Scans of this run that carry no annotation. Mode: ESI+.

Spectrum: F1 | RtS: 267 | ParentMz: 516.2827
126.018[33%]
159.112[13%]
199.143[15%]
208.057[21%]
209.127[11%]
213.157[16%]
227.136[24%]
227.173[12%]
319.233[26%]
337.243[69%]
338.246[15%]
462.254[100%]
463.257[38%]
464.253[9%]
$$$$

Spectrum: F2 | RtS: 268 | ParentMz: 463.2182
133.096[93%]
145.097[38%]
173.091[60%]
173.129[50%]
204.040[31%]
209.126[31%]
227.134[52%]
269.182[100%]
317.215[44%]
335.226[95%]
353.237[46%]
410.258[38%]
428.268[32%]
463.222[46%]
$$$$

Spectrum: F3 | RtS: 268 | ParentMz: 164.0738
77.036[22%]
95.046[32%]
105.031[100%]
106.033[4%]
$$$$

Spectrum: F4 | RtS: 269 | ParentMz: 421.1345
95.083[4%]
107.081[3%]
109.097[4%]
133.098[3%]
149.128[6%]
151.108[3%]
159.113[3%]
173.112[3%]
180.983[4%]
229.137[6%]
269.166[16%]
277.209[4%]
419.231[11%]
421.134[100%]
$$$$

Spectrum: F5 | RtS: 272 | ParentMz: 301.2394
84.078[100%]
85.081[4%]
95.083[6%]
105.030[14%]
129.098[4%]
130.082[49%]
147.108[16%]
163.071[5%]
215.015[4%]
238.209[8%]
$$$$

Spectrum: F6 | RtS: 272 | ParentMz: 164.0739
77.036[21%]
95.046[28%]
105.031[100%]
106.035[7%]
$$$$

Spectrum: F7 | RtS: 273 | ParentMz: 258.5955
95.046[5%]
105.030[100%]
106.034[8%]
160.987[5%]
163.070[34%]
164.075[7%]
178.997[8%]
197.007[21%]
215.016[31%]
$$$$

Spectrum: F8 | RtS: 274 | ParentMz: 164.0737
77.036[18%]
95.046[26%]
105.031[100%]
106.034[6%]
$$$$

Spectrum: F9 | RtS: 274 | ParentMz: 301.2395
81.068[9%]
84.078[100%]
85.082[9%]
95.084[13%]
105.030[46%]
127.106[11%]
130.083[30%]
137.056[17%]
139.107[13%]
147.109[9%]
163.071[22%]
215.017[14%]
243.051[10%]
299.132[10%]
$$$$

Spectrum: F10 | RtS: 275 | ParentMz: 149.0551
77.036[11%]
95.046[26%]
105.031[100%]
106.034[9%]
149.055[18%]
$$$$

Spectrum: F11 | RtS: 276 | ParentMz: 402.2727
81.068[9%]
83.082[7%]
85.024[7%]
95.082[20%]
107.082[9%]
121.097[12%]
137.128[23%]
144.097[12%]
155.139[33%]
163.143[32%]
181.153[10%]
199.161[8%]
325.189[7%]
402.274[100%]
$$$$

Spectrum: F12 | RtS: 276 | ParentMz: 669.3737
126.052[48%]
127.053[6%]
138.050[15%]
144.062[6%]
165.087[6%]
168.060[15%]
186.071[18%]
204.080[100%]
205.084[9%]
261.101[6%]
299.134[5%]
457.163[5%]
466.183[6%]
667.368[8%]
$$$$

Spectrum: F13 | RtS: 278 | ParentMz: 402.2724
83.083[31%]
95.082[19%]
97.098[41%]
107.083[22%]
125.092[100%]
153.087[19%]
155.139[30%]
163.142[24%]
171.096[25%]
189.107[55%]
217.136[56%]
227.121[48%]
245.131[48%]
402.273[77%]
$$$$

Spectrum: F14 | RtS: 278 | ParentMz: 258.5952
85.026[11%]
95.045[6%]
105.030[100%]
105.067[6%]
106.033[10%]
144.097[6%]
160.986[11%]
162.108[15%]
163.070[38%]
178.996[22%]
197.006[43%]
215.016[71%]
216.018[7%]
233.028[5%]
$$$$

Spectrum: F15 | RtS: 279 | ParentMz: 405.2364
83.084[13%]
95.082[11%]
97.098[41%]
107.082[22%]
125.092[100%]
143.101[18%]
153.087[21%]
171.096[46%]
189.106[70%]
217.136[93%]
227.121[40%]
245.130[89%]
369.220[13%]
387.226[25%]
$$$$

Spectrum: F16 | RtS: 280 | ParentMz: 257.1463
79.052[5%]
85.025[30%]
91.052[6%]
95.047[5%]
105.030[100%]
105.066[21%]
106.032[9%]
119.081[8%]
144.098[21%]
162.108[33%]
163.071[35%]
164.073[5%]
197.007[10%]
215.016[15%]
$$$$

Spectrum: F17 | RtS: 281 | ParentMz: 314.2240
85.026[27%]
93.067[7%]
95.083[8%]
105.030[37%]
107.082[8%]
109.098[7%]
121.098[6%]
133.096[8%]
147.113[8%]
149.055[100%]
149.128[9%]
150.058[8%]
277.207[7%]
314.223[8%]
$$$$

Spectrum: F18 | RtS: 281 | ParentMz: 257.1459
79.053[8%]
81.065[11%]
85.026[50%]
91.051[12%]
93.065[11%]
105.030[100%]
105.066[23%]
106.033[11%]
109.099[8%]
119.082[26%]
133.098[8%]
144.098[21%]
162.108[38%]
163.071[49%]
$$$$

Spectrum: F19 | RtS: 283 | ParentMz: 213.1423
77.036[10%]
79.052[16%]
81.067[42%]
91.053[19%]
93.067[22%]
95.046[19%]
95.081[12%]
97.062[11%]
105.031[100%]
105.067[17%]
107.082[22%]
131.081[14%]
133.098[11%]
149.055[47%]
$$$$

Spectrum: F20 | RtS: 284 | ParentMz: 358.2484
81.067[47%]
93.067[9%]
95.083[96%]
105.030[66%]
137.128[84%]
138.129[9%]
139.070[11%]
144.099[19%]
145.096[16%]
155.139[45%]
163.070[90%]
247.078[8%]
299.175[9%]
358.248[100%]
$$$$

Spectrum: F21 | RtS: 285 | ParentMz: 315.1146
105.030[38%]
149.055[100%]
150.058[10%]
$$$$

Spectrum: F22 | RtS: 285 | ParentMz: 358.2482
81.067[16%]
83.083[8%]
95.082[37%]
105.030[56%]
109.061[8%]
121.097[8%]
123.077[8%]
125.093[9%]
137.128[22%]
153.086[10%]
155.139[20%]
163.070[100%]
215.074[12%]
358.249[36%]
$$$$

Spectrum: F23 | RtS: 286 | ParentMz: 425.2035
95.084[8%]
149.055[14%]
180.986[18%]
194.112[39%]
195.116[9%]
196.128[13%]
223.138[11%]
239.132[14%]
251.202[13%]
279.198[25%]
280.202[8%]
307.195[30%]
423.223[25%]
425.201[100%]
$$$$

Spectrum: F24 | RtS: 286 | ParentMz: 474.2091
125.044[13%]
168.060[17%]
194.112[84%]
195.116[15%]
225.080[8%]
235.136[9%]
253.149[14%]
263.075[42%]
264.075[9%]
281.084[24%]
281.141[100%]
282.143[19%]
291.126[63%]
309.079[14%]
$$$$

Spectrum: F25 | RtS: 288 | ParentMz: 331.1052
95.082[6%]
105.030[28%]
123.076[7%]
149.055[100%]
150.058[11%]
331.107[8%]
$$$$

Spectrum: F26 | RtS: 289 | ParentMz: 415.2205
83.082[14%]
97.098[54%]
107.083[16%]
109.096[6%]
125.092[100%]
126.096[9%]
135.075[11%]
143.101[6%]
153.087[13%]
171.096[25%]
189.106[49%]
227.122[32%]
228.125[6%]
415.221[34%]
$$$$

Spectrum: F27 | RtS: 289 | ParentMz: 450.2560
97.098[15%]
107.082[7%]
125.092[45%]
153.087[7%]
171.097[25%]
189.107[50%]
227.121[87%]
228.125[11%]
245.131[100%]
246.134[15%]
397.210[15%]
415.220[17%]
447.225[8%]
447.257[6%]
$$$$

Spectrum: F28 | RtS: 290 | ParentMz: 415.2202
83.083[26%]
97.098[81%]
107.081[33%]
125.092[100%]
135.075[16%]
143.103[14%]
153.086[16%]
171.097[25%]
178.118[22%]
189.106[44%]
209.113[13%]
227.121[34%]
260.140[21%]
415.221[31%]
$$$$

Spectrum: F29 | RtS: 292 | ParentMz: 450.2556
97.098[13%]
107.082[5%]
125.092[40%]
153.086[6%]
171.097[23%]
189.106[44%]
227.121[100%]
228.124[14%]
245.131[63%]
246.134[8%]
397.210[19%]
398.212[5%]
415.220[34%]
416.222[7%]
$$$$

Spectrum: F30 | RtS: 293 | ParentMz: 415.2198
81.067[8%]
83.084[17%]
97.098[61%]
98.101[7%]
107.081[21%]
125.092[100%]
126.095[7%]
135.075[13%]
153.086[10%]
171.097[23%]
189.107[40%]
227.121[48%]
228.124[7%]
415.219[23%]
$$$$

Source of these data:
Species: Homo sapiens
Acquired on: maXis
Preparation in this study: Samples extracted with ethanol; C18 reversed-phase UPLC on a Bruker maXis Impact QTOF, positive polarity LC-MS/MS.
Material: feces
Method: C18 RP-UPLC maXis Impact positive mode
Clinical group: healthy late preterm infant
Keywords: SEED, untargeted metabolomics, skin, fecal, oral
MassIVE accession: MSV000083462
